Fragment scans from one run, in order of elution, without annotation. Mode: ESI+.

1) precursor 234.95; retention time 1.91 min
46.99 215
168.92 454
178.94 239
196.96 282
198.92 488
208.93 263
209.94 244
216.93 229
223.93 253
234.95 999

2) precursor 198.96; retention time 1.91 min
90.02 519
125.88 509
134.94 519
138.95 961
138.96 763
143.13 481
156.96 999
158.97 744
174.98 726
176.98 811

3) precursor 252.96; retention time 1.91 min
146.22 163
150.98 196
171.92 182
198.93 999
199.93 240
200.25 160
216.94 803
218.94 193
234.95 902
236.95 196

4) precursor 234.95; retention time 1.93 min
132.91 369
156.97 573
160.91 344
163.97 401
183.62 350
195.92 471
198.93 999
200.95 375
216.94 903
234.95 382

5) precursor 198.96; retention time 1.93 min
120.94 305
120.96 367
134.94 349
138.95 544
140.96 561
156.96 999
157.96 385
158.97 300
165.95 283
174.97 393

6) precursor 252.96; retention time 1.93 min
67.69 263
73.61 328
140.92 239
168.05 243
176.96 271
183.91 239
198.93 999
216.94 663
234.95 704
252.95 283

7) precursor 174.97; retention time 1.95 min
97.96 274
98.46 297
109.38 270
116.93 256
122.95 390
124.98 260
138.95 664
138.97 260
156.96 999
174.97 762

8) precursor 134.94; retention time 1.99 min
83.50 111
97.96 999
97.97 666
97.99 777
111.22 755
115.97 910
116.47 888
117.82 599
117.85 444
134.94 932

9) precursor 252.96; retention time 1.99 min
168.92 226
174.98 274
176.41 238
198.93 844
200.93 293
216.94 987
226.71 218
234.95 999
239.94 226
252.96 516

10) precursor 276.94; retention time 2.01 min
47.33 437
127.89 459
134.94 999
162.94 422
198.93 947
200.95 400
216.94 651
221.45 400
234.95 474
249.91 422

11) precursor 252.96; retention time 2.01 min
123.49 107
153.99 107
169.54 121
172.97 117
198.93 739
212.92 115
216.94 431
221.92 117
234.95 999
247.52 121

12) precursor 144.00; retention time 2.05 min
76.82 82
97.96 578
115.97 999
117.50 137
117.93 367
120.94 367
133.97 431
134.48 697
134.94 953
135.00 403

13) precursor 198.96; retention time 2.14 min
70.14 295
120.95 414
122.95 400
134.94 585
138.95 514
140.96 476
156.96 457
161.12 352
174.97 999
176.98 366

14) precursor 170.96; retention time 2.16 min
49.15 282
106.96 329
115.96 388
116.93 458
120.95 317
124.98 999
134.94 864
135.94 288
149.94 317
170.96 599

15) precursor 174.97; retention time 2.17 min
77.10 362
120.95 567
134.48 327
138.95 859
139.95 502
140.96 567
142.99 333
152.95 327
156.96 999
174.97 859

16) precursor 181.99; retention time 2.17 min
88.96 373
97.96 386
116.93 354
117.97 386
124.97 538
129.42 322
133.98 999
136.95 373
138.99 329
162.99 303

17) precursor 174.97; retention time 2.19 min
90.98 345
120.94 351
120.96 442
134.94 563
138.95 999
140.96 418
146.97 333
156.96 981
157.96 375
174.97 442

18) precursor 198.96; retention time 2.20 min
49.74 240
56.12 260
127.53 289
138.96 999
139.95 323
141.96 318
156.97 431
168.97 289
174.97 480
175.97 279

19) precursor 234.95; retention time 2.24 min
132.91 337
143.97 377
150.91 285
168.93 394
180.92 354
184.96 360
198.92 542
212.92 325
216.94 617
234.95 999

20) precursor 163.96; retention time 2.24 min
97.98 311
98.96 294
106.96 516
115.97 422
127.94 322
128.44 294
133.98 400
134.98 394
142.98 999
154.96 294

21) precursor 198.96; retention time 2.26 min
120.95 457
122.95 575
138.95 999
140.96 457
156.96 529
156.97 640
157.96 646
158.97 588
174.97 849
176.98 555

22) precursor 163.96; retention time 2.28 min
51.52 495
88.96 583
106.96 999
115.97 663
116.47 554
127.94 544
128.97 574
133.98 979
142.44 514
142.98 653

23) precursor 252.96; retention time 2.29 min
149.92 222
196.86 222
198.93 753
200.93 219
201.95 184
208.92 288
215.99 194
216.94 614
234.95 999
252.95 225

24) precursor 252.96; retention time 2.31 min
154.64 175
178.60 189
180.92 259
198.93 370
210.92 175
216.94 483
234.95 999
235.95 215
236.95 294
252.95 259

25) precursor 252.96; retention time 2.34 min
91.06 140
176.93 135
180.92 128
198.93 656
200.93 145
201.94 126
216.94 360
234.95 999
236.95 159
252.95 189

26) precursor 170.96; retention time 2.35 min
99.85 377
106.96 473
116.94 719
116.97 464
124.97 771
133.98 473
134.94 999
142.98 430
152.95 859
156.96 456

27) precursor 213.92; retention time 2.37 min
106.96 238
116.93 371
125.00 304
133.98 999
134.49 247
134.94 438
142.98 376
152.95 271
156.98 257
202.95 276

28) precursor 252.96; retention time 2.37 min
71.98 272
128.19 291
169.41 295
178.97 268
198.93 999
199.93 404
216.94 486
234.95 885
239.48 245
252.95 286

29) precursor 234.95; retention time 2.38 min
120.04 363
131.98 438
153.45 396
165.00 380
168.94 471
180.92 454
209.82 396
212.92 512
214.95 429
234.95 999

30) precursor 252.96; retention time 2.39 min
50.42 182
111.28 168
145.49 208
198.93 478
208.92 228
216.94 185
217.61 199
217.94 236
234.95 999
236.94 250

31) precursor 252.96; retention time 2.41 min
138.97 241
156.98 277
180.92 392
182.92 321
198.93 687
216.93 647
230.93 357
234.94 999
236.95 321
252.96 281

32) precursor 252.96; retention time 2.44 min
127.84 305
138.96 435
177.91 300
183.92 357
198.93 968
208.93 466
216.94 983
234.95 999
236.93 336
252.96 569

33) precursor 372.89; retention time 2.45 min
224.88 324
311.89 387
318.91 324
329.85 394
334.99 373
338.37 457
340.88 317
346.87 373
352.91 331
354.89 999

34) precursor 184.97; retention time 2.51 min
89.46 310
106.96 288
115.97 505
116.93 413
133.98 999
136.94 320
137.95 299
138.96 358
142.98 429
174.98 288

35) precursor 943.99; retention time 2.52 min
135.00 272
339.47 291
364.97 394
575.45 297
716.16 248
724.67 303
785.59 406
943.97 999
944.01 599
944.15 339

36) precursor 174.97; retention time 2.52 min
120.95 315
122.95 326
124.97 337
138.95 999
139.96 320
140.96 320
142.99 342
146.95 337
156.96 552
174.97 640

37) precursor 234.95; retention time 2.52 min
61.87 422
116.94 431
120.95 449
142.25 458
160.94 513
208.95 440
216.94 999
217.94 431
230.93 467
234.95 779

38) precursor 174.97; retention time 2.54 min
115.97 538
116.93 461
120.94 542
138.95 820
140.96 439
143.48 287
150.95 372
156.96 999
158.97 363
174.97 748

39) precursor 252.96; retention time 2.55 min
51.02 240
80.32 236
180.92 287
186.92 245
198.92 974
200.92 320
216.94 999
234.95 683
239.93 278
252.96 325

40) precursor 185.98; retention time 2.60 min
88.95 544
106.97 322
115.97 449
124.98 301
133.98 999
134.98 307
154.95 291
158.98 338
172.99 349
178.91 285

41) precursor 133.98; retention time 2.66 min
48.94 358
49.07 158
86.39 126
87.06 347
97.96 347
116.93 999
133.97 579

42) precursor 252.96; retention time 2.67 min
184.99 244
198.93 338
208.92 378
211.90 228
216.94 464
231.51 256
234.95 999
236.94 551
239.41 224
252.95 460

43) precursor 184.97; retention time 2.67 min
89.46 370
97.96 370
107.46 441
116.93 519
124.98 376
127.94 402
133.98 513
136.95 409
142.98 999
163.96 603

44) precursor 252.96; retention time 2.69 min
172.92 353
180.92 353
198.93 861
199.92 419
216.94 736
217.94 419
222.42 335
234.94 999
235.95 485
252.97 431

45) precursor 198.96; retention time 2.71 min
120.95 271
122.96 340
134.94 283
138.95 518
140.96 348
156.97 380
157.96 352
174.97 999
175.97 360
176.98 352

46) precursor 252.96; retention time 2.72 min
174.98 332
180.92 303
180.94 209
183.91 274
198.93 862
200.92 224
201.92 209
216.94 429
217.94 249
234.95 999

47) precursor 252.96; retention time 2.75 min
177.92 295
198.93 831
208.92 245
216.94 999
217.37 268
217.93 304
234.75 259
234.95 808
235.95 568
236.94 309

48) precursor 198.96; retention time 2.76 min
81.42 339
116.93 471
138.95 999
140.96 698
156.96 659
158.97 654
169.96 352
174.97 628
176.99 327
193.00 327

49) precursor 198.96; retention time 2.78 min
53.82 275
113.32 237
122.95 339
126.49 241
134.94 461
138.95 754
140.92 229
156.96 999
174.97 944
175.97 229

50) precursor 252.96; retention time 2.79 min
180.91 213
198.93 757
200.92 245
201.44 204
216.94 496
218.94 251
234.90 191
234.95 999
235.95 401
236.95 229

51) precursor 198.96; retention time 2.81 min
44.99 411
65.59 404
85.00 397
98.66 354
138.96 978
140.96 999
156.96 730
174.97 588
176.98 928
198.95 418

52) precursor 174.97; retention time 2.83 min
100.95 229
116.93 305
122.95 265
134.00 233
138.95 666
140.95 241
156.96 999
158.98 241
172.97 237
174.97 987

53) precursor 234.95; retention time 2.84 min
132.91 366
133.91 380
146.96 387
147.00 359
174.95 436
182.94 359
183.46 443
198.93 999
216.94 394
234.95 859

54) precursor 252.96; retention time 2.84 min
52.31 212
59.04 208
122.41 208
180.92 212
198.93 999
216.93 381
234.95 855
236.93 266
236.96 244
252.96 539

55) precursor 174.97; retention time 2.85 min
62.94 250
88.95 481
106.96 263
115.97 250
138.95 999
142.99 254
143.98 259
156.96 631
158.97 263
174.97 926

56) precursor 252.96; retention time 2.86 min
53.77 165
167.92 165
198.93 423
199.93 283
208.93 369
216.94 527
217.93 274
234.95 999
235.95 168
236.95 274

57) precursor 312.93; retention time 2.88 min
84.19 323
189.03 343
207.39 237
241.74 257
258.90 999
260.93 303
276.91 419
277.89 252
294.92 474
296.91 348

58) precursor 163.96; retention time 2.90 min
88.96 451
89.37 371
97.96 433
98.46 389
98.96 451
106.96 504
115.97 999
126.97 521
133.98 964
138.95 477

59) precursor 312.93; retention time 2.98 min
232.93 383
242.92 283
258.90 400
265.40 322
265.43 272
270.92 316
275.88 311
276.91 616
291.90 289
294.91 999

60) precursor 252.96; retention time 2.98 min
124.26 185
152.95 204
178.92 185
180.91 254
183.92 208
198.93 586
216.94 299
234.95 999
235.95 280
236.94 356

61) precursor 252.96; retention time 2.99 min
112.36 219
180.92 372
198.92 599
199.84 223
216.94 897
218.95 227
234.95 999
236.94 298
237.93 212
239.91 204

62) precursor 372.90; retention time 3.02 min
278.45 525
305.97 596
311.87 494
313.64 494
313.87 504
318.86 818
336.87 515
346.88 454
354.88 999
354.93 464

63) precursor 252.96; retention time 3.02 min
176.98 233
181.41 258
185.90 237
198.92 262
201.92 221
208.92 287
216.93 816
234.95 999
235.63 258
236.94 333

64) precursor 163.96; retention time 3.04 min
67.06 433
88.96 466
115.96 425
124.97 466
125.47 549
133.98 999
134.48 400
134.94 400
142.98 508
152.95 441

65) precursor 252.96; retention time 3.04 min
48.77 166
132.91 191
198.93 617
200.93 251
208.93 220
216.94 368
218.95 168
234.95 999
235.94 217
252.96 208

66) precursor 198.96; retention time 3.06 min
102.65 271
120.95 350
122.95 230
138.96 785
139.95 255
156.96 777
156.98 329
158.98 370
174.98 999
176.98 374

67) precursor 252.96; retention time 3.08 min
145.97 338
190.42 287
198.93 538
216.92 635
216.94 589
218.94 533
230.93 307
234.95 999
235.94 348
252.95 640

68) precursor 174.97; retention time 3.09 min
45.96 165
116.93 199
122.95 199
124.97 288
133.98 172
138.95 417
156.96 276
156.99 282
163.48 169
174.97 999

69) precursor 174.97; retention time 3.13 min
106.53 331
124.99 352
125.48 306
133.98 316
134.48 311
138.95 999
156.96 601
158.96 525
174.97 438
174.99 367

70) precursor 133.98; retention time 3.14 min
52.75 850
115.97 924
116.93 566
124.98 701
128.95 686
133.64 999
133.98 939

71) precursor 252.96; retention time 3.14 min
126.11 226
144.10 218
198.93 487
199.93 419
200.93 214
216.94 330
217.03 226
217.94 330
230.92 218
234.95 999

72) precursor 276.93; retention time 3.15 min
152.95 425
192.97 331
196.90 320
198.93 999
200.94 348
216.93 304
222.90 276
234.95 916
242.96 298
248.96 414

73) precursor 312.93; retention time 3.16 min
156.88 397
200.69 496
240.84 458
249.92 381
251.90 404
263.42 427
269.92 427
276.91 999
294.92 679
312.93 648

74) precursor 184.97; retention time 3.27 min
97.96 303
98.96 294
106.97 541
111.96 565
115.97 420
133.98 999
134.98 313
138.96 285
142.98 476
164.46 271

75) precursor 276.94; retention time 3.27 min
84.54 580
97.19 526
134.94 999
143.00 559
144.91 698
152.95 709
180.91 516
198.93 978
213.90 516
234.95 774

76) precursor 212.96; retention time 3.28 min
97.96 465
115.97 450
116.97 488
124.98 701
133.98 999
134.94 656
142.98 625
164.93 557
173.47 465
184.97 671

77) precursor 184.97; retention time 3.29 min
66.71 210
77.10 238
91.45 218
97.96 432
98.10 222
115.97 337
116.93 246
124.97 448
133.98 999
162.91 214

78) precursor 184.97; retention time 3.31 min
86.78 211
97.96 205
106.97 352
115.97 469
124.97 486
133.98 999
134.94 319
135.98 228
151.93 221
172.96 201

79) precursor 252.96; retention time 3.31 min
129.02 185
144.78 192
160.13 196
174.99 196
198.93 457
199.92 213
216.94 649
231.21 185
234.95 999
235.95 216

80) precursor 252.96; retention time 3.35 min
140.86 221
146.97 256
180.94 292
194.91 230
198.93 362
214.43 221
216.94 645
218.93 407
234.95 999
252.95 561

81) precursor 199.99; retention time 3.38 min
109.89 465
120.96 890
122.95 602
138.95 999
140.96 581
152.95 575
156.96 595
158.97 841
174.97 602
176.98 588

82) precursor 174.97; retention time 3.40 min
52.66 361
117.70 322
120.94 535
122.95 335
124.98 412
138.95 670
156.96 999
157.97 387
158.96 458
168.97 393

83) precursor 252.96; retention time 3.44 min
150.85 273
153.02 238
180.92 273
180.98 227
198.93 669
216.94 911
229.00 238
234.95 999
236.95 300
252.96 488

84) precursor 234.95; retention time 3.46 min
56.57 477
108.46 578
123.39 522
174.98 532
180.93 467
198.92 816
213.93 504
230.93 486
232.96 486
234.95 999

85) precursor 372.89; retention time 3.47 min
170.95 224
194.90 253
201.06 214
221.08 268
240.13 239
248.35 346
297.89 219
324.40 380
336.87 999
354.88 473

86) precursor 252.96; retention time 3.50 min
140.92 300
161.83 344
173.93 361
180.92 344
191.95 350
193.96 316
198.93 999
216.94 682
218.94 444
234.95 866

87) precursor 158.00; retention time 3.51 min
97.96 436
107.00 454
107.96 563
115.97 999
124.97 463
125.97 481
133.98 999
134.48 445
142.98 481
156.48 436

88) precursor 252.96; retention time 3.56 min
133.97 301
180.92 465
198.93 921
199.93 329
216.94 712
230.85 310
234.95 999
235.95 251
236.95 333
251.10 278

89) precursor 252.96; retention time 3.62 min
141.21 328
146.95 318
197.90 318
198.93 738
208.93 333
216.94 563
218.93 512
234.95 999
235.95 405
252.95 405

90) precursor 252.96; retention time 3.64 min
49.93 275
154.96 296
198.93 893
203.93 380
212.93 275
213.95 439
216.94 999
234.95 824
252.96 470
252.96 565

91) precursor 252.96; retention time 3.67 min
156.47 168
198.93 627
200.93 304
209.95 188
216.93 385
221.92 414
229.91 175
234.94 999
235.94 375
236.95 233

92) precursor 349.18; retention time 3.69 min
89.24 442
223.93 567
227.37 480
249.44 528
257.03 413
261.14 413
261.92 442
305.87 577
315.88 480
349.18 999

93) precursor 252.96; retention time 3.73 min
77.62 191
155.92 195
180.92 195
182.41 211
198.92 306
198.95 230
208.91 227
211.41 239
217.94 246
234.95 999

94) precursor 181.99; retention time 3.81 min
97.96 999
106.97 824
120.95 421
124.97 999
132.49 526
133.98 482
134.94 412
142.99 701
156.97 403
158.97 491

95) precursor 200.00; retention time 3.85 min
69.50 410
122.95 445
138.95 534
138.97 438
140.96 561
143.95 431
156.96 479
158.97 698
174.97 999
175.97 547

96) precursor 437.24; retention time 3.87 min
259.08 364
273.84 357
286.97 390
298.42 324
329.89 344
331.89 318
359.80 384
386.18 423
421.22 404
437.23 999

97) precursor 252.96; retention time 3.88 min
138.96 460
170.96 293
184.98 288
196.90 277
198.92 366
199.91 450
216.94 460
234.95 999
236.94 272
252.95 497

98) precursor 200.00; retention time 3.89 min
120.95 470
122.95 511
138.95 558
139.97 213
140.96 327
150.96 209
156.96 459
158.97 397
174.98 665
176.98 999

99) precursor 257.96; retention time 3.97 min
60.13 536
71.06 568
158.97 515
198.91 999
198.96 526
200.93 526
207.39 547
234.96 610
236.95 883
247.89 558

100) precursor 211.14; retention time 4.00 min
97.96 532
98.46 654
106.96 625
113.10 514
115.97 775
116.47 579
124.97 999
127.94 532
133.97 495
154.08 495

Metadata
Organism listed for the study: Actinomyces
Acquired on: maXis
Title: ICBG Stuffs Upload
Keywords: proteomics
